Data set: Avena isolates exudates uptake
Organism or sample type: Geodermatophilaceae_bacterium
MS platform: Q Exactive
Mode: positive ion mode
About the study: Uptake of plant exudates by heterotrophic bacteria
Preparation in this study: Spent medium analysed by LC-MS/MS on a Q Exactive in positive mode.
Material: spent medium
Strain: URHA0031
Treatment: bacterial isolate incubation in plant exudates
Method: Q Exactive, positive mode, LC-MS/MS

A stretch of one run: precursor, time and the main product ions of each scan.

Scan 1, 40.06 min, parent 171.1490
171.1494 100.0 | 89.0716 98.8 |
72.0452 49.4 | 83.0863 12.4

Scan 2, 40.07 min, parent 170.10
170.0966 100.0 | 89.0716 52.7 |
72.0452 17.9 | 92.0502 5.4

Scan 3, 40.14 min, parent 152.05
152.0475 100.0 | 59.0739 32.9 |
58.0662 25.2

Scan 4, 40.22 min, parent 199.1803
74.0973 100.0 | 199.1808 30.2 |
100.0762 26.7 | 69.0707 8.4 |
111.1177 4.1 | 64.0238 4.0 |
96.0341 3.6 | 71.0501 3.3 |
82.1109 3.3

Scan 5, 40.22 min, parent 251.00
98.9848 100.0 | 241.9883 10.9 |
59.0501 9.9 | 215.0584 6.4

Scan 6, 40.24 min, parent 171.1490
171.1494 100.0 | 89.0717 96.4 |
72.0453 53.5 | 83.0862 6.5 |
114.9619 4.3

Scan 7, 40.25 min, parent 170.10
170.0969 100.0 | 89.0717 53.9 |
72.0452 27.0

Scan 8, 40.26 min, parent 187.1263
88.0223 100.0 | 187.1269 51.6 |
83.0865 21.9 | 130.9390 6.1 |
128.9541 3.4

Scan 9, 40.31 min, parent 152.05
152.0477 100.0 | 59.0740 39.0 |
58.0661 22.0 | 95.0861 3.7 |
108.9270 2.8

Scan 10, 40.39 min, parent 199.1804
74.0974 100.0 | 199.1817 28.0 |
100.0763 27.3 | 69.0709 14.7 |
111.1175 7.2 | 151.0753 4.5 |
95.0611 3.6 | 73.9191 3.1

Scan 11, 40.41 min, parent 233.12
149.0600 100.0 | 205.1228 87.8 |
233.1173 36.8 | 144.9933 15.5 |
69.0345 12.0 | 121.0283 4.2 |
206.1262 3.4

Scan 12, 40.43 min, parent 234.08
149.0602 100.0 | 205.1228 76.7 |
144.9930 41.6 | 206.1266 24.5 |
234.0770 21.7 | 150.0632 16.9 |
69.0345 14.5 | 112.0736 13.3 |
121.0290 5.2 | 128.9540 4.9 |
89.9639 3.6

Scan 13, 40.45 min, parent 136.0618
136.0622 100.0 | 95.0858 1.2 |
93.0704 1.2

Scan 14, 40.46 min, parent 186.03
163.0184 100.0 | 181.0293 81.4 |
88.0223 76.3 | 83.0863 8.7 |
145.0773 3.9 | 62.9576 3.2 |
67.9317 3.1

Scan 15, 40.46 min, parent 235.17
235.1696 100.0 | 128.9538 34.7 |
144.9934 13.8 | 206.1269 10.0 |
57.0709 8.1 | 120.1618 6.0

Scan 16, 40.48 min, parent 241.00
241.0040 100.0 | 213.9932 35.5 |
232.0041 7.2 | 223.9772 7.1

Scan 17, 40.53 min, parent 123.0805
123.0809 100.0 | 81.0707 21.1 |
95.0861 8.2 | 119.0200 5.3 |
67.0550 4.0

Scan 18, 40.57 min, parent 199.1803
74.0973 100.0 | 199.1813 32.4 |
100.0764 25.8 | 111.1175 18.3 |
69.0708 17.2

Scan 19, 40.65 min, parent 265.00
241.9876 100.0 | 265.0038 80.0 |
223.9771 37.3 | 256.0036 25.0

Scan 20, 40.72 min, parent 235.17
128.9538 100.0 | 235.1689 78.5 |
113.0601 19.8 | 190.8485 5.7 |
113.9956 4.9 | 63.0243 4.8

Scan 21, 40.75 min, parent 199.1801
74.0973 100.0 | 199.1811 32.6 |
100.0763 30.8 | 69.0708 27.1 |
111.1174 24.1

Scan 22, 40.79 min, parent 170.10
89.0717 100.0 | 170.0968 83.6 |
72.0453 46.5 | 83.0863 8.1 |
92.0505 5.4

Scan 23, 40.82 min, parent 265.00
241.9880 100.0 | 265.0040 80.0 |
223.9772 35.2 | 256.0038 26.0

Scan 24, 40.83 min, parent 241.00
241.0039 100.0 | 213.9932 22.8 |
232.0036 18.2 | 223.9781 10.3 |
60.0453 7.8 | 156.9731 1.8

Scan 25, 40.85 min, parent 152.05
152.0475 100.0 | 59.0740 35.6 |
58.0661 27.2 | 93.0707 2.2 |
92.0566 2.0

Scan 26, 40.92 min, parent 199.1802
74.0973 100.0 | 199.1809 34.1 |
100.0763 27.7 | 69.0707 13.8 |
111.1175 10.5

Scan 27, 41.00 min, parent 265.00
241.9878 100.0 | 265.0038 79.7 |
223.9772 33.3 | 256.0036 22.1

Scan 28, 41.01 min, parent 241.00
241.0039 100.0 | 213.9928 22.4 |
232.0028 18.3 | 223.9773 13.5 |
60.0453 3.5 | 204.8230 1.7

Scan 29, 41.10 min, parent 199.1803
74.0973 100.0 | 199.1808 32.9 |
100.0762 31.8 | 111.1172 13.0 |
69.0709 12.9

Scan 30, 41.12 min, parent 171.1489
89.0717 100.0 | 171.1496 91.7 |
72.0453 49.1 | 83.0863 10.9
